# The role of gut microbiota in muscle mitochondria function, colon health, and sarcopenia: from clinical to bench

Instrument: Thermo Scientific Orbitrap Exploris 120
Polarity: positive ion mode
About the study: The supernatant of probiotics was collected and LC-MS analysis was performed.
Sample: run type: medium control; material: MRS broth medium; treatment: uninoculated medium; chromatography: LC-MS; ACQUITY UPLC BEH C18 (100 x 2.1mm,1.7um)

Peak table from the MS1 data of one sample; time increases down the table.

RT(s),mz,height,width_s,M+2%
91,603.1,1.0e6,6,-
91,696.1,8.0e5,3,-
91,652.1,7.9e5,14,-
91,684.1,7.5e5,13,-
91,975.1,7.1e5,6,-
91,231.1,6.5e5,6,-
91,319.1,5.6e5,14,-
91,652.4,5.4e5,9,-
92,1004.2,2.2e6,3,-
92,932.1,1.4e6,18,-
92,932.6,1.1e6,13,-
92,975.0,9.3e5,13,-
92,988.3,8.2e5,6,-
92,894.1,6.9e5,5,-
92,938.6,6.2e5,8,-
93,900.6,8.4e5,6,-
93,646.4,1.1e6,7,-
93,212.1,9.6e5,14,-
94,154.1,7.0e6,6,-
94,651.1,4.2e6,11,-
94,650.8,4.1e6,11,-
94,650.4,3.9e6,10,-
94,651.4,3.6e6,10,-
94,490.3,3.0e6,9,-
94,661.1,2.7e6,5,-
94,301.1,2.2e6,5,-
94,627.4,1.7e6,12,-
94,974.0,1.6e6,11,-
94,75.0,1.6e6,11,-
94,243.1,1.5e6,5,-
94,930.6,1.2e6,5,-
94,534.3,9.9e5,4,-
94,423.8,9.7e5,5,-
94,683.8,9.4e5,10,-
94,647.4,8.9e5,24,-
94,646.8,8.6e5,8,-
94,655.1,7.6e5,10,-
94,541.8,7.0e5,6,-
94,195.1,6.9e5,9,-
94,950.3,6.9e5,12,-
94,856.6,6.7e5,13,-
94,601.4,6.0e5,5,-
94,958.2,5.7e5,5,-
94,896.6,5.6e5,19,-
94,846.0,5.4e5,7,-
95,989.0,2.1e6,11,-
95,974.3,1.9e6,7,-
95,974.7,1.7e6,12,-
95,931.6,1.6e6,28,-
95,647.1,9.9e5,22,-
95,959.3,9.1e5,9,-
95,684.4,9.0e5,15,-
95,669.8,7.5e5,11,-
95,893.6,6.3e5,6,-
95,665.4,3.5e6,16,-
95,666.1,3.1e6,15,-
95,864.6,2.8e6,20,-
95,1026.2,2.7e6,21,-
95,673.8,2.5e6,7,-
95,865.0,2.2e6,21,-
95,989.3,2.0e6,9,-
95,1002.1,1.1e6,7,-
95,1001.6,1.0e6,13,-
95,980.1,1.0e6,4,-
95,965.3,9.4e5,11,-
95,954.6,9.3e5,11,-
95,1044.6,9.2e5,11,-
95,666.8,8.9e5,11,-
95,1008.1,8.8e5,4,-
95,965.6,8.1e5,12,-
95,603.4,6.7e5,9,-
95,946.1,6.0e5,6,-
95,1092.2,5.3e5,6,-
96,989.6,1.8e6,19,-
96,1026.7,1.1e6,11,-
96,964.6,6.4e5,14,-
97,688.8,2.4e6,13,-
97,954.1,1.4e6,7,-
97,1016.7,1.0e6,13,-
97,987.6,8.6e5,13,-
97,699.5,7.9e5,15,-
97,698.8,6.8e5,11,-
97,978.6,6.1e5,13,-
97,214.1,7.5e6,7,-
97,665.8,4.4e6,16,-
97,886.6,2.6e6,22,-
97,666.4,2.2e6,13,-
97,642.1,2.2e6,10,-
97,718.1,1.4e6,11,-
97,617.7,1.0e6,11,-
97,196.1,9.3e5,5,-
97,698.5,8.8e5,6,-
97,670.1,8.5e5,9,-
97,699.1,8.2e5,14,-
97,713.1,6.7e5,12,-
97,686.4,6.7e5,8,-
97,305.1,6.0e5,7,-
97,723.1,5.9e5,3,-
98,511.8,5.0e6,10,-
98,156.1,3.8e6,4,-
98,665.1,3.8e6,12,-
98,688.4,3.2e6,13,-
98,230.1,2.3e6,9,-
98,641.8,2.1e6,11,-
98,75.1,1.9e6,3,-
98,681.1,1.7e6,17,-
98,989.1,1.4e6,17,-
98,76.6,1.2e6,15,-
98,642.4,1.1e6,8,-
98,988.0,9.0e5,17,-
98,364.2,8.7e5,5,-
98,555.8,8.4e5,6,-
98,144.1,7.5e5,13,-
98,647.8,7.3e5,10,-
98,252.1,5.7e5,5,-
99,1025.2,7.3e6,20,-
99,158.1,3.4e6,5,-
99,988.6,1.7e6,19,-
99,974.3,1.3e6,5,-
99,271.2,8.8e5,5,-
99,174.1,8.5e5,5,-
99,1027.1,7.9e5,7,-
99,681.4,7.5e5,25,-
99,330.2,7.1e5,5,-
99,313.1,7.1e5,11,-
99,965.0,7.0e5,15,-
99,979.3,7.0e5,10,-
99,1017.3,7.0e5,6,-
99,782.5,6.1e5,7,-
99,1002.0,6.0e5,13,-
99,1025.7,4.6e6,24,-
99,912.5,2.0e6,9,-
99,311.1,1.1e6,5,-
99,732.5,9.9e5,14,-
99,1027.6,8.9e5,5,-
100,1018.7,1.9e6,11,-
100,1003.3,1.5e6,11,-
100,366.2,7.0e5,11,-
100,763.5,6.3e5,7,-
101,1047.2,5.0e6,21,12
101,680.4,4.1e6,17,-
101,224.1,2.0e6,5,-
101,656.8,1.8e6,24,-
101,952.6,1.1e6,7,-
101,713.8,7.6e5,18,-
101,684.8,7.4e5,14,-
101,739.1,5.4e5,7,-
101,888.6,5.3e5,6,-
101,705.1,3.1e6,9,-
101,887.1,2.6e6,20,-
101,656.4,2.2e6,19,-
101,1018.3,1.8e6,5,-
101,953.6,1.5e6,24,-
101,1017.7,9.9e5,17,-
101,78.2,9.7e5,17,-
101,626.4,9.0e5,20,-
101,976.1,8.4e5,9,-
101,1012.7,7.9e5,11,-
101,998.1,7.5e5,21,-
101,987.3,7.4e5,16,-
101,190.1,6.5e5,11,-
101,706.4,5.6e5,6,-
102,680.8,3.0e6,17,-
102,908.6,2.2e6,19,-
102,994.3,8.0e5,9,-
102,1034.1,7.1e5,15,-
102,438.3,6.2e5,7,-
102,612.1,5.8e5,20,-
102,735.5,5.5e5,7,-
102,105.1,5.3e5,3,-
103,257.1,5.3e6,5,-
103,657.1,1.0e6,11,-
103,1009.7,7.1e5,9,-
103,1047.2,5.7e6,5,-
103,1046.7,5.6e6,19,-
103,1033.0,1.6e6,11,-
103,597.8,1.5e6,3,-
103,1018.0,1.4e6,12,-
103,975.6,1.1e6,21,-
103,576.8,1.0e6,7,-
103,706.1,8.6e5,14,-
103,728.5,8.3e5,10,-
103,995.0,8.2e5,11,-
103,1002.3,8.1e5,11,-
103,762.2,7.8e5,11,-
103,1031.7,7.1e5,16,-
103,1045.7,7.1e5,5,-
103,727.8,5.8e5,9,-
104,704.8,7.1e6,19,-
104,533.3,6.0e6,9,-
104,242.1,4.8e6,9,-
104,488.3,3.4e6,9,-
104,679.8,3.4e6,17,-
104,275.2,2.9e6,6,-
104,703.5,2.4e6,8,-
104,1010.6,1.1e6,11,-
104,297.2,1.0e6,4,-
104,1017.0,1.0e6,16,-
104,1009.0,1.0e6,9,-
104,181.1,8.8e5,3,-
104,1032.0,8.5e5,12,-
104,740.5,5.9e5,15,-
104,1038.7,5.6e5,17,-
104,680.1,3.5e6,19,-
104,533.8,3.2e6,9,-
104,695.5,3.2e6,16,-
104,703.1,2.4e6,9,-
104,671.4,1.5e6,19,-
104,671.8,1.1e6,15,-
104,700.8,9.5e5,26,-
104,747.1,9.1e5,17,-
104,714.5,8.7e5,15,-
104,503.3,8.0e5,9,-
105,575.9,8.4e6,9,-
105,1069.2,5.3e6,7,-
105,695.1,3.8e6,21,-
105,694.8,3.1e6,16,-
105,709.5,2.9e6,12,-
105,694.4,2.8e6,16,-
105,187.1,2.7e6,5,-
105,1018.3,2.3e6,5,-
105,164.1,2.2e6,6,-
105,671.1,2.1e6,8,-
105,931.1,1.8e6,19,-
105,749.2,1.8e6,17,-
105,142.0,1.5e6,3,-
105,1032.7,1.5e6,7,-
105,1113.2,1.4e6,14,-
105,151.1,1.2e6,5,-
105,1019.0,1.1e6,14,-
105,997.6,1.1e6,5,-
105,778.2,1.1e6,4,-
105,714.1,1.0e6,6,-
105,956.6,1.0e6,9,-
105,1033.2,1.0e6,8,-
105,258.1,1.0e6,5,-
105,79.9,1.0e6,13,-
105,1048.7,8.6e5,13,-
105,1009.3,8.2e5,9,-
105,728.1,7.0e5,11,-
105,742.5,6.0e5,13,-
105,1061.7,5.3e5,10,-
106,209.1,7.0e6,5,-
106,213.1,4.5e6,5,-
106,1068.7,4.2e6,11,13
106,137.1,4.1e6,3,-
106,909.1,2.1e6,19,-
106,84.1,1.1e6,34,-
106,1032.3,6.9e5,9,-
106,126.1,6.4e5,8,-
106,1046.1,6.3e5,11,-
106,292.1,6.8e6,5,-
106,1047.2,2.6e6,5,14
106,1033.4,1.6e6,9,-
106,314.1,1.5e6,5,-
106,212.1,1.1e6,4,-
106,790.3,8.3e5,6,-
106,790.6,6.6e5,7,-
106,72.1,6.4e5,9,-
106,460.8,5.5e5,7,-
106,1046.4,5.4e5,9,-
107,525.2,4.3e6,3,-
107,930.6,2.1e6,18,-
107,685.8,2.0e6,17,-
107,1070.2,1.3e6,7,-
107,460.3,1.2e6,7,-
107,225.1,1.1e6,4,-
107,408.2,9.2e5,9,-
107,360.1,7.6e5,5,-
107,127.1,7.0e5,35,-
107,271.1,6.9e5,6,-
107,714.8,6.4e5,10,-
107,1061.2,6.2e5,9,-
107,1024.3,5.9e5,7,-
108,505.3,5.6e6,4,-
108,197.1,5.4e6,5,-
108,709.8,3.2e6,15,-
108,555.4,3.1e6,8,-
108,710.1,2.5e6,15,-
108,709.1,2.3e6,19,-
108,299.0,2.1e6,5,-
108,1091.2,2.0e6,13,-
108,555.9,1.8e6,8,-
108,686.1,1.5e6,16,-
108,641.1,1.4e6,10,-
108,543.2,1.3e6,4,-
108,1062.4,1.3e6,6,-
108,1047.4,1.1e6,5,-
108,510.8,9.1e5,10,-
108,801.0,7.3e5,6,-
108,1055.7,7.0e5,13,-
108,81.5,6.3e5,16,-
108,598.8,5.9e5,6,-
108,662.4,5.6e5,12,-
108,1023.3,5.6e5,6,-
108,597.4,8.4e6,9,-
108,224.1,1.8e6,5,-
108,222.1,1.3e6,9,-
108,207.1,1.2e6,5,-
108,1062.0,1.0e6,6,-
108,661.8,9.4e5,7,-
108,686.4,8.8e5,7,-
108,1055.2,6.0e5,13,-
108,779.3,5.7e5,5,-
109,215.1,2.8e6,4,-
109,482.3,1.4e6,9,-
109,267.1,9.4e5,7,-
109,219.1,8.9e5,8,-
109,626.7,8.2e5,26,-
109,372.1,7.7e5,3,-
109,160.1,7.0e5,26,-
109,550.2,5.8e5,3,-
110,597.9,4.9e6,9,-
110,1090.7,1.9e6,15,24
110,305.1,1.9e6,9,-
110,724.8,1.6e6,17,-
110,732.5,1.4e6,5,-
110,1062.7,1.1e6,11,-
110,452.8,8.4e5,15,-
110,254.1,6.7e5,9,-
110,761.8,6.4e5,9,-
110,1054.7,6.3e5,19,-
110,165.1,5.7e5,36,-
110,940.6,5.5e5,11,-
110,318.2,8.3e6,5,-
110,748.8,3.3e6,14,-
110,272.1,2.9e6,7,-
110,724.5,2.4e6,11,-
110,375.2,2.0e6,3,-
110,724.1,1.8e6,15,-
110,723.8,1.7e6,14,-
110,223.1,1.4e6,3,-
110,141.1,1.1e6,5,-
110,482.8,8.1e5,5,-
110,1113.7,8.0e5,16,-
110,801.3,7.9e5,10,-
110,1077.4,7.6e5,8,-
110,801.5,7.1e5,7,-
110,701.1,6.7e5,28,-
110,812.1,6.2e5,9,-
110,324.2,6.0e5,11,-
111,205.1,7.4e6,5,-
111,227.0,2.0e6,5,-
111,120.1,1.6e6,5,-
111,739.1,1.3e6,9,-
111,312.1,1.3e6,9,-
111,155.2,1.1e6,3,-
111,1076.7,7.4e5,9,-
111,1077.1,6.9e5,13,-
111,323.1,6.4e5,4,-
112,70.1,3.0e6,5,-
112,97.1,7.6e5,4,-
112,747.5,1.2e6,7,-
112,100.1,9.2e5,4,-
113,748.5,6.6e6,17,-
113,211.1,6.1e6,5,-
113,330.2,5.3e6,5,-
113,273.1,2.1e6,5,-
113,577.4,1.8e6,6,-
113,739.1,1.6e6,4,-
113,656.1,1.4e6,21,-
113,178.1,1.3e6,13,-
113,738.5,1.3e6,11,-
113,792.9,1.3e6,12,-
113,1112.7,1.2e6,15,-
113,144.1,1.1e6,3,-
113,137.1,9.2e5,7,-
113,547.3,7.8e5,7,-
113,577.9,7.7e5,13,-
113,834.6,7.6e5,6,-
113,823.5,7.2e5,10,-
113,1091.2,6.2e5,5,-
113,783.1,5.6e5,5,-
114,762.5,7.0e6,13,6
114,763.2,5.9e6,5,-
114,619.4,4.3e6,8,-
114,619.9,3.2e6,5,-
114,504.3,2.0e6,7,-
114,952.6,1.8e6,16,-
114,739.5,1.6e6,13,-
114,953.1,1.6e6,17,-
114,738.8,1.5e6,15,-
114,532.8,1.1e6,6,-
114,504.8,1.1e6,7,-
114,715.5,1.0e6,9,-
114,352.2,9.9e5,5,-
114,1134.7,8.5e5,5,-
114,996.6,8.4e5,21,-
114,1135.2,8.4e5,11,-
114,823.3,8.3e5,7,-
114,834.3,8.0e5,8,-
114,250.1,7.8e5,3,-
114,822.5,7.0e5,10,-
114,1106.4,6.7e5,7,-
114,1091.4,6.2e5,7,-
114,1106.1,5.5e5,7,-
114,777.5,4.4e6,15,-
114,329.1,3.8e6,4,-
114,834.1,5.7e5,9,-
115,777.8,3.6e6,7,-
